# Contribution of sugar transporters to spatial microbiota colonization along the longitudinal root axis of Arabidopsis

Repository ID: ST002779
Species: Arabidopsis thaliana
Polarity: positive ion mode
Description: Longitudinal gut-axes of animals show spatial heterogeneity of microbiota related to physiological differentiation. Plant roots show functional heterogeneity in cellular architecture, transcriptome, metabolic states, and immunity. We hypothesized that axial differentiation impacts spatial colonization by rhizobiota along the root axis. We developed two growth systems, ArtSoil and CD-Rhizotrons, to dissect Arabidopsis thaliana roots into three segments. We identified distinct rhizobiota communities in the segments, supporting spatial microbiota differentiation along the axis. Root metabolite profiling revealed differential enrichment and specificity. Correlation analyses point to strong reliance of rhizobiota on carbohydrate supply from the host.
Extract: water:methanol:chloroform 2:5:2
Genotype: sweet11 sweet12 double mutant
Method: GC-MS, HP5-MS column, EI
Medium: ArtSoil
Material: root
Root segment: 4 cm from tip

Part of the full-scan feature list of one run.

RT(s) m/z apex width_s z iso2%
1284 206.0 1.6e3 1 - -
1288 341.0 6.8e3 2 1 -
1288 431.1 4.0e3 2 1 18
1288 415.0 2.3e3 2 - -
1288 401.0 2.1e3 2 1 -
1288 324.9 1.9e3 3 1 -
1288 327.9 1.3e3 8 - -
1288 295.1 7.0e3 2 1 23
1288 503.1 5.8e3 2 1 30
1288 369.1 2.9e3 2 - -
1288 279.0 1.6e3 2 - -
1288 370.0 1.3e3 2 - -
1296 297.0 1.5e3 2 1 -
1296 319.1 1.6e3 1 - -
1296 361.1 1.5e3 4 - -
1297 189.0 2.1e3 3 - -
1297 105.0 1.9e3 4 - -
1297 239.0 1.9e3 2 - -
1297 137.0 1.8e3 2 - -
1297 357.1 2.1e3 2 1 22
1297 203.1 1.5e3 3 - -
1297 129.0 8.9e3 2 - -
1297 197.0 2.3e3 2 - -
1297 103.0 5.3e3 4 - -
1297 305.1 4.9e3 2 - -
1297 219.1 3.6e3 3 1 -
1297 230.1 3.0e3 2 - -
1297 293.1 2.8e3 2 - -
1297 169.0 2.0e3 2 - -
1297 306.1 1.9e3 2 - -
1297 233.0 1.8e3 2 - -
1297 232.0 1.6e3 2 - -
1298 218.1 6.8e3 2 - -
1298 289.1 4.9e3 2 1 -
1298 433.2 4.4e3 2 1 24
1298 319.1 3.4e3 2 - -
1298 343.1 2.9e3 2 - -
1298 143.0 1.9e3 2 - -
1298 231.0 1.8e3 2 - -
1298 320.1 1.8e3 2 - -
1298 243.0 1.7e3 3 - -
1298 157.0 1.6e3 3 - -
1298 271.1 1.6e3 2 - -
1298 199.0 1.6e3 2 1 -
1298 307.1 1.3e3 2 - -
1298 246.0 1.3e3 2 - -
1298 318.1 6.2e3 2 - -
1298 233.1 1.9e3 2 - -
1298 291.0 1.6e3 2 1 -
1308 204.1 4.2e3 3 - -
1310 295.0 1.8e3 2 - -
1316 82.0 1.4e3 25 - -
1316 201.0 1.3e3 4 - -
1316 141.0 1.4e3 6 - -
1316 72.0 1.5e3 5 - -
1317 155.0 2.5e3 2 - -
1317 332.0 2.0e3 6 - -
1317 252.0 1.7e3 2 - -
1317 145.0 1.6e3 2 - -
1317 181.0 1.4e3 3 - -
1317 131.0 6.1e3 3 - -
1317 309.1 6.0e3 2 - -
1317 117.0 5.7e3 4 - -
1317 229.0 3.6e3 2 - -
1317 189.0 3.6e3 2 - -
1317 231.0 3.5e3 2 - -
1317 245.0 3.5e3 2 1 -
1317 294.1 2.9e3 2 - -
1317 157.0 2.8e3 2 - -
1317 293.1 2.7e3 2 - -
1317 235.1 2.5e3 2 - -
1317 236.0 2.3e3 1 - -
1317 310.1 2.2e3 1 - -
1317 89.0 2.2e3 5 - -
1317 101.0 2.0e3 5 - -
1317 104.0 2.0e3 2 - -
1317 132.0 1.9e3 3 - -
1317 259.0 1.7e3 2 - -
1317 320.1 1.7e3 2 - -
1317 241.0 1.6e3 2 - -
1317 333.1 1.5e3 2 - -
1317 153.0 1.3e3 2 - -
1317 237.0 1.3e3 2 - -
1317 450.2 8.5e3 2 1 24
1317 319.1 4.8e3 2 - -
1317 232.1 3.4e3 2 - -
1317 203.0 2.8e3 2 - -
1317 130.0 2.6e3 2 - -
1317 257.0 2.1e3 3 - -
1317 113.0 1.7e3 8 - -
1317 150.0 1.6e3 5 - -
1317 233.0 1.6e3 2 - -
1317 251.0 1.5e3 6 - -
1317 247.0 1.3e3 2 - -
1319 116.0 2.0e3 4 - -
1319 86.9 1.4e3 24 - -
1319 161.0 1.9e3 4 - -
1319 233.0 1.4e3 2 - -
1319 230.1 6.7e3 2 - -
1319 305.1 5.8e3 2 - -
